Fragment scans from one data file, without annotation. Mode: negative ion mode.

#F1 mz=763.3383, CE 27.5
# MAIN PEAKS (>25%)
88.9879
# OTHER PEAKS (<25%)
209.1178 191.0560 135.0448 96.9599 93.0344 89.0244 88.0039 87.0086 85.0294 60.9930

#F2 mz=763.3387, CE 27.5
# MAIN PEAKS (>25%)
195.0661
# OTHER PEAKS (<25%)
357.1192 196.0697 191.0559 177.0190 151.0763 151.0400 136.0529 135.0451 124.0166 123.0452 121.0294 119.0500 108.0216 93.0344 85.0294 59.0137

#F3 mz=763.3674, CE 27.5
# MAIN PEAKS (>25%)
209.1183 191.0559 92.9281 61.9883
# OTHER PEAKS (<25%)
590.6857 325.2918 276.8954 210.1216 208.9958 85.0295 70.9760 62.9518 53.8984

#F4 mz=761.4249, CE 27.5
# MAIN PEAKS (>25%)
667.7639 636.8661 412.7629 80.9651 75.9348 61.9882

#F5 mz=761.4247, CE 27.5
# MAIN PEAKS (>25%)
279.2322 209.1182 92.1015
# OTHER PEAKS (<25%)
235.0805 151.9710 143.9337 61.9882

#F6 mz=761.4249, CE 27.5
# MAIN PEAKS (>25%)
667.7639 636.8661 412.7629 80.9651 75.9348 61.9882

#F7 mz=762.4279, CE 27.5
# MAIN PEAKS (>25%)
61.9883
# OTHER PEAKS (<25%)
92.1080

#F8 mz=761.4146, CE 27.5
# MAIN PEAKS (>25%)
761.4130 225.0069 80.9650
# OTHER PEAKS (<25%)
729.2399 629.4086 619.4639 617.5540 442.7479 311.2391 177.9033 164.9849 152.9865 118.0446 106.1446 94.9808 79.9574 71.9363 71.0137 69.9746 55.9952

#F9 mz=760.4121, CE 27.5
# MAIN PEAKS (>25%)
61.9882
# OTHER PEAKS (<25%)
333.9288 313.2002 289.2514 186.0364 92.1063 92.1011 76.9584

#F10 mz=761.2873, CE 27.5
# MAIN PEAKS (>25%)
191.0560
# OTHER PEAKS (<25%)
337.0929 173.0452 163.0400 127.0400 111.0453 93.0344 87.0087 85.0294

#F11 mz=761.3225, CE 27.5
# MAIN PEAKS (>25%)
88.9879
# OTHER PEAKS (<25%)
191.0553 151.0032 116.9284 96.9600 89.0243 87.0086 60.9931

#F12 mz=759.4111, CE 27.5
# MAIN PEAKS (>25%)
277.2175 253.2172 209.1189
# OTHER PEAKS (<25%)
480.2241 253.0945 227.1298 181.1239 87.0680 62.9305 59.0139

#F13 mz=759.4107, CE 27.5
# MAIN PEAKS (>25%)
759.4067 740.1163 606.5023 378.2982 277.2170 209.1188 92.1014 61.9882
# OTHER PEAKS (<25%)
392.4326 163.0533 59.8927

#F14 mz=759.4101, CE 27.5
# MAIN PEAKS (>25%)
447.2395 279.2321 92.1090
# OTHER PEAKS (<25%)
150.0310 106.9878 80.9643

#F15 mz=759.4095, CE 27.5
# MAIN PEAKS (>25%)
723.4274 279.2335 207.1028 110.0913 92.1079 87.0007 84.0621 64.9129 62.0312

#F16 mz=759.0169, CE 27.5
# MAIN PEAKS (>25%)
217.0031 174.9924 159.0150 78.9589 59.0138
# OTHER PEAKS (<25%)
714.7073 673.2111 567.9299 556.9825 542.3848 515.0780 481.7107 474.9906 459.0127 374.9936 359.0150 332.9814 317.0044 301.0266 290.9738 274.9944 259.0224 201.0260 132.9824 117.0043 116.9186 96.9695 71.0137

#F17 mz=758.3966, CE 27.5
# MAIN PEAKS (>25%)
61.9883

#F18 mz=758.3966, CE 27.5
# MAIN PEAKS (>25%)
61.9883
# OTHER PEAKS (<25%)
277.2182 171.1019 71.0138

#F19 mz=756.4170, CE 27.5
# MAIN PEAKS (>25%)
61.9883

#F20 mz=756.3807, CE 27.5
# MAIN PEAKS (>25%)
61.9882

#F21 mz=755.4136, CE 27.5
# MAIN PEAKS (>25%)
456.8593 424.6599 416.3750 405.8156 290.0263 92.1081

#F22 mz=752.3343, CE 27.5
# MAIN PEAKS (>25%)
61.9883
# OTHER PEAKS (<25%)
191.0559

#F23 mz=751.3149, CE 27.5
# MAIN PEAKS (>25%)
116.9284
# OTHER PEAKS (<25%)
117.9286 117.0192 99.9256

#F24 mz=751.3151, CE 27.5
# MAIN PEAKS (>25%)
116.9285
# OTHER PEAKS (<25%)
457.3326 117.9286 117.0193 99.9257

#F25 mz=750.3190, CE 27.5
# MAIN PEAKS (>25%)
61.9882
# OTHER PEAKS (<25%)
191.0561

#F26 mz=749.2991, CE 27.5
# MAIN PEAKS (>25%)
116.9284
# OTHER PEAKS (<25%)
117.9287 117.0193 99.9257

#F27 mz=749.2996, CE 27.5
# MAIN PEAKS (>25%)
116.9284
# OTHER PEAKS (<25%)
99.9257

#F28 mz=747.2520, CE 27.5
# MAIN PEAKS (>25%)
747.2519 614.2021 59.0137
# OTHER PEAKS (<25%)
646.1904 526.1520 512.1307 473.1819 400.7273 249.0595 112.9853

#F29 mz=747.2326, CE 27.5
# MAIN PEAKS (>25%)
120.9963
# OTHER PEAKS (<25%)
192.9964 191.0561

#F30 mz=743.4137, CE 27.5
# MAIN PEAKS (>25%)
503.3613 415.5103 96.8793 69.0242

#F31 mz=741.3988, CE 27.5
# MAIN PEAKS (>25%)
578.1717 567.0283 277.2169 276.1495 248.1963 228.7445 114.9305 78.9592

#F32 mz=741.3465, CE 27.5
# MAIN PEAKS (>25%)
741.3479 209.1182
# OTHER PEAKS (<25%)
718.6721 637.3179 519.3323 445.2091 315.3244 301.2148 253.0929 227.1287 225.1128 207.1017 191.0558 165.1286 163.1128 135.0452 113.0247 92.1016 89.0244 83.0940 83.0505 71.0137 61.9882 60.9933 59.0139

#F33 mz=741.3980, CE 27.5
# MAIN PEAKS (>25%)
456.3567 455.3551 295.9766 255.2321 207.1024 171.1023 152.9954 78.9592
# OTHER PEAKS (<25%)
664.1325 537.8868 189.8012 168.2103 53.9392 53.0085

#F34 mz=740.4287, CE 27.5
# MAIN PEAKS (>25%)
690.4355 255.2330 209.1182
# OTHER PEAKS (<25%)
644.9524 595.6092 227.1284 224.0696 207.1017 190.9796 168.0429 165.1276 163.1126 152.9955 135.0804 83.0503 78.9589 71.0136 64.0764 61.9883

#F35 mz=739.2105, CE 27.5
# MAIN PEAKS (>25%)
191.0560
# OTHER PEAKS (<25%)
739.2079 385.1145 353.0882 192.0598 179.0351 173.0453 161.0239 135.0449 133.0295 127.0397 111.0452 93.0344 87.0086 85.0294 59.0138

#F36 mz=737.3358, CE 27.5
# MAIN PEAKS (>25%)
116.9285
# OTHER PEAKS (<25%)
619.3953 249.1855 209.1178 161.0244 117.9283 99.9257 59.0138

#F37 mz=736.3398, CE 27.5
# MAIN PEAKS (>25%)
61.9882
# OTHER PEAKS (<25%)
210.1213 209.1183

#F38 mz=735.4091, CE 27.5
# MAIN PEAKS (>25%)
735.4020 699.4316 255.2321 207.1022 92.1016
# OTHER PEAKS (<25%)
633.5912 239.9758 153.0360 152.9953 97.0203 80.9649

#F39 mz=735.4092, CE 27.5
# MAIN PEAKS (>25%)
735.4062 253.2177 209.1187
# OTHER PEAKS (<25%)
630.9216 371.4048 78.9592

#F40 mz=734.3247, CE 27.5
# MAIN PEAKS (>25%)
61.9883
# OTHER PEAKS (<25%)
209.1178 191.0560 96.9601

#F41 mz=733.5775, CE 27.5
# MAIN PEAKS (>25%)
455.3531
# OTHER PEAKS (<25%)
456.3573 407.3314 277.2173

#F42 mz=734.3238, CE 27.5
# MAIN PEAKS (>25%)
61.9882
# OTHER PEAKS (<25%)
209.1173

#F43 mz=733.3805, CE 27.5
# MAIN PEAKS (>25%)
527.3378 467.3165 59.0138
# OTHER PEAKS (<25%)
733.3828 538.7900 499.3123 439.3202 211.1333 207.1035 191.0556 183.1067 98.8917 98.1159 76.0323 73.0295 71.0137 61.9884 57.0309

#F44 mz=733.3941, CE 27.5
# MAIN PEAKS (>25%)
697.4162 455.3535 253.2172
# OTHER PEAKS (<25%)
733.3868 182.2320 108.1244 96.0979

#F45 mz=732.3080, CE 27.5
# MAIN PEAKS (>25%)
61.9882

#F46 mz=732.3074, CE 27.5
# MAIN PEAKS (>25%)
61.9882

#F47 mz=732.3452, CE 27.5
# MAIN PEAKS (>25%)
61.9882
# OTHER PEAKS (<25%)
527.3375 191.0562 59.0137

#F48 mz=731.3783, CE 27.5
# MAIN PEAKS (>25%)
731.3712 277.2165 181.0868 92.1011
# OTHER PEAKS (<25%)
447.2097 363.6892 149.1725 65.9327 59.0139

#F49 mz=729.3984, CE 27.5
# MAIN PEAKS (>25%)
696.5334 345.6954 197.1172 108.9337 77.0961 51.9207

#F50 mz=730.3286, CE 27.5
# MAIN PEAKS (>25%)
61.9882

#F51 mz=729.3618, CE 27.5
# MAIN PEAKS (>25%)
693.3889 277.2164 179.0713 92.1089
# OTHER PEAKS (<25%)
711.6605 474.1137 324.8040 135.0814 111.8801 81.0986 78.9594 69.9923 60.0469

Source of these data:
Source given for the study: Nerium oleander
Mass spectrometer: Q Exactive
Data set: Reference metabolome of Nerium oleander, several tissues, redundant spectra removed
